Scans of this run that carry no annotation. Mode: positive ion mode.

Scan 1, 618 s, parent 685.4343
Ion m/z  RA %
685.432  100

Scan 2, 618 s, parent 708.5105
Ion m/z  RA %
283.264  3
383.136  2
384.142  1
439.199  22
440.204  4
474.382  2
495.264  100
496.266  25
497.276  4
551.326  95
552.332  37
553.331  7
607.389  77
608.391  31
609.400  7
663.454  34
664.456  20
665.457  3

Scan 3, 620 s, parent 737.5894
Ion m/z  RA %
109.099  1
236.150  2
309.274  1
310.279  1
311.282  1
337.271  1
461.206  1
472.353  1
474.377  5
475.376  1
480.372  1
495.266  1
498.378  2
499.385  1
551.321  1
599.500  4
600.510  1
734.581  1
735.504  1
737.589  100

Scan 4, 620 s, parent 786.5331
Ion m/z  RA %
122.096  2
123.092  7
124.089  100
125.083  13
128.148  2
184.071  8
439.204  4
440.220  2
495.262  17
496.273  4
497.260  2
498.287  2
551.328  18
552.331  4
607.388  13
608.390  4
663.452  9
664.451  4
720.598  5
720.650  23
721.644  9
784.492  6

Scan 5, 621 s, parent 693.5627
Ion m/z  RA %
283.259  1
309.278  1
310.281  1
575.518  1
576.506  1
597.485  1
598.494  1
691.584  1
693.563  100

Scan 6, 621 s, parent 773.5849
Ion m/z  RA %
109.074  2
110.074  4
111.067  2
163.111  5
184.071  3
219.174  80
220.178  17
249.127  2
305.198  2
306.189  2
325.194  1
453.271  1
455.292  1
509.343  6
510.343  2
511.363  3
512.349  2
551.327  2
607.390  2
659.467  2
715.497  2
773.587  100

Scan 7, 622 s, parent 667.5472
Ion m/z  RA %
309.276  1
439.204  1
440.204  1
495.264  1
496.265  4
497.264  1
499.361  1
552.331  1
553.332  1
608.390  1
667.548  100

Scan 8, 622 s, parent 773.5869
Ion m/z  RA %
101.072  4
110.058  5
110.075  7
111.072  4
111.094  9
184.075  14
208.010  5
219.175  99
220.177  6
233.149  5
305.191  7
442.291  5
495.264  6
509.319  6
510.346  6
511.355  5
552.337  6
607.401  4
685.440  5
760.161  5
771.615  5
773.585  100

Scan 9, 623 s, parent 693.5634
Ion m/z  RA %
310.282  1
575.510  1
597.482  1
693.564  100

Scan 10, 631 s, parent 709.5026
Ion m/z  RA %
236.150  9
300.322  5
363.169  7
439.196  13
472.359  10
474.379  25
475.381  6
495.262  33
496.274  11
551.335  27
552.323  5
553.344  7
607.330  5
607.389  27
608.395  14
641.514  100
642.518  44
643.530  8
644.522  4
663.460  22
664.460  14
707.172  4

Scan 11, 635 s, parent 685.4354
Ion m/z  RA %
126.071  2
138.084  3
210.187  2
235.125  2
268.268  2
303.234  2
311.304  2
323.130  2
327.265  3
337.284  2
385.312  2
391.300  3
433.294  2
485.506  3
505.337  3
615.495  14
616.493  14
681.568  2
682.548  3
683.533  5
683.609  4
685.433  100

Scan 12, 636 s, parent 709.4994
Ion m/z  RA %
173.104  7
219.175  7
236.150  12
300.324  17
361.272  6
381.312  7
409.311  8
439.209  9
440.209  7
454.357  7
474.379  23
475.393  8
495.263  18
496.269  8
551.326  16
552.338  7
607.395  14
608.397  7
641.511  100
642.516  37
643.526  14
663.440  7

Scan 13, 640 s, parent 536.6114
Ion m/z  RA %
281.293  2
282.230  2
282.278  20
283.287  2
284.290  1
284.333  5
285.337  2
299.265  1
299.304  4
300.323  23
301.321  2
311.291  1
328.357  1
338.377  1
378.203  1
389.323  1
396.417  1
477.251  1
519.569  1
533.412  1
534.590  5
536.613  100

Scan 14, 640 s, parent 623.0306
Ion m/z  RA %
206.969  7
267.939  7
287.942  7
300.324  16
301.331  8
331.948  7
351.958  8
373.971  10
379.189  8
393.969  20
413.973  16
415.975  9
455.989  25
457.987  7
475.998  26
477.984  31
493.997  7
540.003  84
541.002  9
558.020  27
620.704  41
623.031  100

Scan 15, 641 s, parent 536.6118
Ion m/z  RA %
111.121  1
123.118  1
126.075  1
195.096  1
208.216  1
240.270  1
270.277  2
281.302  2
282.277  18
283.282  4
284.330  8
299.303  3
300.327  18
301.331  4
342.377  1
377.241  1
424.808  1
426.795  2
518.372  1
534.438  1
534.588  3
536.611  100

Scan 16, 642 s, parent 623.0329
Ion m/z  RA %
269.939  7
287.945  8
300.323  25
309.960  7
331.951  10
353.960  8
373.959  11
393.966  12
413.978  13
414.974  8
415.966  16
455.990  24
475.993  22
477.993  47
478.979  7
539.950  8
540.006  93
541.013  14
558.022  26
620.647  8
620.704  54
623.028  100

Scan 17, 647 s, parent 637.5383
Ion m/z  RA %
139.041  4
149.108  6
215.081  5
225.138  5
311.304  5
312.287  8
315.260  5
338.304  5
341.297  5
356.390  8
357.391  7
359.388  5
367.276  5
379.186  6
458.429  4
461.249  5
569.492  5
634.491  5
634.695  12
635.571  4
635.851  5
637.536  100

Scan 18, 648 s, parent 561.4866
Ion m/z  RA %
102.052  4
108.084  6
149.137  4
163.059  4
261.152  4
262.258  4
282.290  7
284.277  5
299.307  4
307.153  4
559.122  4
559.404  7
559.506  13
561.486  100

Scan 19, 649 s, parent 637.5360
Ion m/z  RA %
177.089  4
212.246  4
250.257  4
295.126  5
309.278  3
328.353  4
353.389  3
356.385  8
357.402  5
374.308  4
379.181  3
541.454  5
617.232  4
617.378  4
634.694  10
637.538  100

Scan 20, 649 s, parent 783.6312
Ion m/z  RA %
146.985  4
159.123  4
166.105  4
177.090  4
184.074  35
205.042  5
207.999  4
325.221  4
433.308  9
439.216  7
715.567  5
783.628  100

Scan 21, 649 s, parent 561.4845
Ion m/z  RA %
105.065  4
123.105  5
140.149  4
147.049  4
219.098  5
219.185  9
233.234  4
262.257  4
264.271  4
282.283  10
284.286  6
312.114  4
382.267  4
392.326  4
491.401  4
545.502  4
558.514  5
559.140  5
559.394  9
559.465  4
559.528  7
561.483  100

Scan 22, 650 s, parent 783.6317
Ion m/z  RA %
123.042  4
124.089  7
125.088  3
146.981  3
148.922  3
163.146  3
184.079  11
227.132  3
259.101  3
261.138  3
277.138  3
311.297  4
437.212  3
540.456  3
552.318  3
781.242  3
783.628  100

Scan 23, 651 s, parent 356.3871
Ion m/z  RA %
114.134  2
133.978  3
160.170  2
170.188  3
181.083  3
230.106  3
254.279  4
268.296  6
269.304  4
282.319  3
287.316  4
301.326  2
310.347  22
312.337  3
338.379  4
339.383  3
354.357  5
354.407  100
356.384  6

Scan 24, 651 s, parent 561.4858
Ion m/z  RA %
137.133  5
189.162  7
204.147  5
221.164  7
237.108  5
256.187  6
282.274  14
284.294  21
285.159  5
310.305  10
447.353  5
449.183  8
558.978  5
559.447  5
559.514  31
561.490  100

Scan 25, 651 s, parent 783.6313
Ion m/z  RA %
142.943  4
146.984  6
167.981  7
184.077  23
185.074  5
297.300  5
313.292  4
339.130  4
504.241  4
530.337  5
739.440  9
745.479  5
781.026  4
783.632  100

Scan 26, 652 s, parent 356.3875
Ion m/z  RA %
192.113  3
198.220  5
210.216  4
226.247  4
226.269  3
254.289  5
258.161  3
268.297  7
269.299  5
282.316  4
283.321  4
310.346  39
311.350  6
354.347  6
354.406  100
356.392  8

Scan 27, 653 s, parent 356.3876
Ion m/z  RA %
118.126  3
156.176  3
212.231  3
226.258  6
257.290  3
268.301  9
269.299  3
286.308  7
300.323  24
301.329  12
310.343  31
311.343  7
338.381  5
354.410  100
356.391  4

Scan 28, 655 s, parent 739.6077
Ion m/z  RA %
124.112  2
164.007  2
182.126  2
236.150  9
305.247  2
312.294  2
456.366  5
457.361  2
460.207  2
461.199  2
473.362  2
474.375  12
475.382  6
476.382  3
480.370  2
498.376  10
499.364  2
599.496  7
736.610  21
737.542  2
737.614  15
739.605  100

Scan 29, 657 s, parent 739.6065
Ion m/z  RA %
125.091  2
135.121  3
175.151  2
200.129  2
236.150  12
237.155  6
455.321  2
456.374  2
474.375  18
475.377  7
476.385  3
498.386  7
499.391  3
500.395  5
501.405  3
524.820  2
599.503  6
736.286  2
736.612  19
737.509  3
737.608  17
739.607  100

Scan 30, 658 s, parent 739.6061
Ion m/z  RA %
144.101  6
151.090  5
162.115  8
171.056  7
236.148  10
277.226  7
333.200  6
454.317  5
456.369  9
457.385  6
461.202  9
472.356  6
474.378  33
475.384  16
481.163  6
498.387  12
599.495  16
736.536  8
736.610  56
737.488  6
737.605  34
739.614  100

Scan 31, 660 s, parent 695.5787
Ion m/z  RA %
120.966  6
123.122  3
131.082  3
137.137  3
139.079  5
338.271  2
395.333  2
415.220  3
516.181  2
547.429  3
552.315  2
575.504  7
576.506  3
597.490  7
598.486  3
682.579  3
693.476  3
693.604  2
695.575  100

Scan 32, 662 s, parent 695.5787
Ion m/z  RA %
120.967  4
137.131  1
141.061  2
188.095  1
194.998  2
203.043  1
223.104  1
239.234  1
240.141  2
244.265  1
263.211  1
310.260  1
356.392  2
359.273  2
437.340  1
439.208  2
575.508  5
577.504  2
579.530  1
581.459  2
597.488  3
695.580  100

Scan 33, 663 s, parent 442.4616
Ion m/z  RA %
114.128  6
275.117  7
282.314  8
296.346  5
312.362  6
338.335  9
338.374  58
339.379  20
340.360  8
340.393  100
341.396  24
356.387  65
357.387  21
358.395  6
424.448  18
439.467  6
440.409  5
440.446  8
442.457  7

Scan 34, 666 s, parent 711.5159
Ion m/z  RA %
120.975  4
132.069  10
219.176  4
236.147  13
245.093  4
267.029  4
317.220  4
335.222  4
448.372  4
472.359  9
473.358  4
474.378  22
475.385  7
495.275  5
643.267  4
643.523  100
644.535  39
645.000  4
645.544  14
645.737  4
708.618  10
709.159  5

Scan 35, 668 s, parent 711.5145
Ion m/z  RA %
149.139  9
154.097  5
183.101  6
236.134  6
300.343  5
305.316  5
309.105  5
329.256  5
368.288  4
388.214  4
397.227  5
472.362  14
474.386  18
475.397  9
495.261  6
625.227  7
643.529  100
644.534  42
709.628  6

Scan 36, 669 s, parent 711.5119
Ion m/z  RA %
156.173  5
165.102  6
183.112  5
236.142  19
251.232  5
256.953  5
302.339  5
334.111  5
342.195  5
393.313  5
454.364  5
472.368  11
473.375  9
474.378  26
475.388  8
570.464  5
607.397  5
643.527  100
644.526  34
645.530  12
708.558  7
709.156  8

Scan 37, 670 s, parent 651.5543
Ion m/z  RA %
107.092  2
115.088  2
177.098  3
191.105  3
205.047  2
209.113  2
217.087  2
235.137  2
253.100  2
312.016  2
405.205  2
529.323  2
648.741  13
649.407  3
649.746  8
651.552  100

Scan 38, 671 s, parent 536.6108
Ion m/z  RA %
121.064  1
123.116  1
143.090  1
268.295  1
280.308  1
281.294  1
282.276  7
283.290  2
284.330  7
285.338  1
299.324  1
300.325  16
301.333  2
343.334  1
356.385  1
384.413  1
412.410  1
469.213  1
489.283  1
534.326  1
534.589  3
536.613  100

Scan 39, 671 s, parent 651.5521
Ion m/z  RA %
109.102  2
123.031  1
126.944  1
173.115  1
177.079  2
183.062  1
189.078  1
244.255  1
249.144  2
279.117  2
299.312  1
300.320  1
398.428  1
471.382  1
483.364  1
580.468  2
605.372  1
648.637  2
648.733  12
649.150  2
649.756  6
651.553  100

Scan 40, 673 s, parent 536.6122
Ion m/z  RA %
124.118  1
185.019  1
209.017  1
214.160  1
219.141  1
268.301  1
272.297  1
281.293  1
282.280  5
283.278  2
283.326  1
284.328  4
285.331  2
299.302  1
300.325  12
301.331  3
308.329  1
356.393  1
469.974  1
534.492  1
534.597  6
536.611  100

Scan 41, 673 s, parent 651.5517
Ion m/z  RA %
193.078  2
196.124  1
257.216  2
311.291  1
339.286  2
368.377  3
397.242  2
433.309  1
483.384  2
552.431  2
555.466  1
648.433  2
648.733  10
649.492  3
649.538  2
649.602  1
649.741  11
651.554  100

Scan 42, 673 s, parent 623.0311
Ion m/z  RA %
204.973  7
247.929  8
269.939  6
289.941  9
300.326  27
331.958  19
351.959  11
393.964  14
395.966  6
413.966  7
414.970  8
415.972  14
455.988  17
475.992  16
477.987  30
494.009  7
540.008  100
541.008  10
558.023  24
559.018  10
620.709  70
623.031  62

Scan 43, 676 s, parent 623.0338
Ion m/z  RA %
125.993  11
204.972  12
291.936  14
300.326  33
301.330  22
331.956  27
333.950  8
340.354  17
393.968  27
413.975  19
415.972  12
455.981  21
457.992  12
475.996  26
477.986  35
493.997  9
539.959  9
540.007  100
541.006  18
558.022  36
620.705  67
623.033  89

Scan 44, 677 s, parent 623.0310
Ion m/z  RA %
245.942  7
287.950  7
289.945  13
290.019  9
291.939  8
300.327  21
301.325  8
333.951  7
351.963  9
352.951  10
393.964  21
413.975  16
414.941  8
415.976  7
455.986  11
475.991  24
477.991  34
540.005  88
541.012  12
558.013  28
620.701  57
623.034  100

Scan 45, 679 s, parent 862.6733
Ion m/z  RA %
184.170  5
283.019  6
297.249  4
392.218  4
432.372  5
592.684  5
609.391  4
769.696  4
862.672  100

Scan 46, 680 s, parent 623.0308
Ion m/z  RA %
287.944  10
289.936  11
291.943  11
300.329  28
301.326  20
309.950  13
331.957  12
333.949  10
393.974  36
413.979  19
416.959  11
455.991  25
475.991  47
477.998  40
478.990  10
519.987  10
540.005  99
540.998  10
558.021  38
620.709  65
621.423  11
623.033  100

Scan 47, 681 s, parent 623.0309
Ion m/z  RA %
270.989  7
271.938  7
274.931  9
285.955  10
289.947  12
300.323  19
329.956  7
331.952  12
333.944  10
393.969  28
413.980  21
415.975  17
455.986  29
457.985  8
475.992  24
477.991  39
540.007  100
541.004  7
558.020  30
559.013  10
620.702  63
623.034  91

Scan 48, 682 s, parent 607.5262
Ion m/z  RA %
142.056  3
163.148  4
165.082  3
237.130  3
296.327  5
324.372  3
370.418  4
590.659  6
591.672  3
607.530  100

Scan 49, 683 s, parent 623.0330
Ion m/z  RA %
245.936  13
287.945  12
289.935  11
290.931  13
291.944  10
300.325  46
301.335  13
329.962  13
331.955  19
340.364  10
393.972  28
413.979  21
415.973  16
455.990  15
475.998  13
477.984  31
540.006  100
541.005  15
558.014  46
620.627  12
620.700  59
623.029  90

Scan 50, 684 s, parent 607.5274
Ion m/z  RA %
110.107  2
125.131  3
249.145  2
265.174  3
266.274  2
276.199  2
282.279  4
282.314  4
296.340  4
310.310  3
341.351  3
352.406  3
357.343  2
532.293  2
549.378  4
565.474  2
605.431  5
607.523  100

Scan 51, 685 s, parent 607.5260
Ion m/z  RA %
123.073  3
252.226  3
282.275  5
297.342  4
310.318  4
328.356  7
338.373  3
356.233  3
370.388  3
371.391  3
439.354  6
460.338  4
586.591  3
607.527  100

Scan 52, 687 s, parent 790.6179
Ion m/z  RA %
109.108  3
120.987  2
123.108  3
146.016  3
192.056  3
217.041  3
235.097  4
247.162  3
291.120  2
340.292  3
362.254  3
418.119  3
420.269  16
421.269  6
576.493  4
624.539  3
722.628  100
723.629  65
724.636  13
725.625  4

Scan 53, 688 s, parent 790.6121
Ion m/z  RA %
117.067  3
124.091  3
165.094  2
184.077  4
187.036  9
188.040  3
235.093  6
293.135  2
322.277  2
340.278  3
372.266  3
384.248  2
420.275  15
421.276  5
422.268  2
501.456  2
623.548  5
641.550  2
722.626  100
723.629  47
724.627  14
777.518  2

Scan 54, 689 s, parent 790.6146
Ion m/z  RA %
111.082  4
120.988  3
145.062  3
184.039  3
187.035  7
188.039  7
235.087  2
362.253  3
420.268  29
421.265  8
437.235  3
462.330  2
722.474  4
722.625  100
723.630  69
724.638  17

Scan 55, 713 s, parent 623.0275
Ion m/z  RA %
269.935  14
287.951  9
300.327  22
311.950  11
331.950  16
351.959  11
353.945  8
373.958  9
393.970  30
413.979  16
415.972  20
455.990  19
475.993  30
477.987  43
478.991  11
540.006  100
541.006  10
558.010  13
559.013  15
620.710  28
621.390  8
623.027  77

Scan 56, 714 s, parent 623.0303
Ion m/z  RA %
287.946  11
300.318  8
300.339  11
311.943  8
329.957  10
331.954  23
333.954  8
351.956  8
353.952  7
393.970  23
413.974  15
415.974  11
455.984  12
456.994  7
457.986  7
475.998  21
477.985  30
540.008  100
541.015  8
558.013  29
620.704  38
623.027  50

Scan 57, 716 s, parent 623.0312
Ion m/z  RA %
168.002  12
243.940  12
289.939  20
300.327  30
301.335  11
331.951  22
351.963  15
353.948  20
393.972  33
413.971  31
415.976  18
455.990  33
456.989  11
457.975  15
476.009  24
477.991  61
540.005  100
541.016  18
558.008  46
620.704  73
621.417  10
623.033  94

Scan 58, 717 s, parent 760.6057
Ion m/z  RA %
120.965  9
164.010  18
184.049  7
184.074  100
185.078  9
200.137  8
235.128  7
236.153  11
237.165  8
498.375  9
621.480  8
671.487  7
671.530  13
685.579  10
690.336  7
692.617  95
693.619  38
694.610  17
719.467  17
757.694  8
758.470  12
758.576  21

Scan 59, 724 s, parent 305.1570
Ion m/z  RA %
193.070  6
194.097  8
205.985  5
247.214  5
305.156  100

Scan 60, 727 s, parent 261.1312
Ion m/z  RA %
117.060  6
147.107  9
174.073  5
175.064  10
177.979  5
184.101  12
189.089  4
190.075  6
201.064  4
203.093  5
217.109  7
219.059  5
261.130  100

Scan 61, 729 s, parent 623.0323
Ion m/z  RA %
125.994  4
289.943  5
291.938  4
300.324  8
329.962  4
331.955  9
351.956  6
353.953  6
373.962  4
393.971  27
413.975  15
415.972  16
455.986  22
457.982  6
475.996  26
477.990  39
540.006  92
541.006  14
558.014  26
620.705  57
621.423  4
623.031  100

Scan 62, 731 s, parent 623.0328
Ion m/z  RA %
287.950  6
289.944  5
291.936  5
329.958  6
331.954  17
351.962  8
353.955  7
373.963  7
393.973  22
395.963  5
413.979  15
415.973  11
455.987  21
457.985  6
475.992  20
477.992  36
478.975  6
540.006  100
541.003  8
558.019  27
620.706  40
623.033  97

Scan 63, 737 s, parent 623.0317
Ion m/z  RA %
125.994  6
269.943  4
291.937  7
309.949  5
329.958  6
331.954  14
349.961  5
351.959  11
353.956  5
393.969  27
395.967  4
413.976  16
415.975  14
455.988  21
457.986  6
475.992  21
477.989  46
540.007  91
541.011  12
558.016  31
620.706  7
623.032  100

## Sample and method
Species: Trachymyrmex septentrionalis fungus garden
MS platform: maXis
Study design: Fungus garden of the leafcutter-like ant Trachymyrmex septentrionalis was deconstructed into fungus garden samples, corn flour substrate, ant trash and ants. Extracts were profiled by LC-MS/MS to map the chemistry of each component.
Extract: dichloromethane:methanol 2:1
Method: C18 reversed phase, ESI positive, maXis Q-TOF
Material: ant trash material
Study: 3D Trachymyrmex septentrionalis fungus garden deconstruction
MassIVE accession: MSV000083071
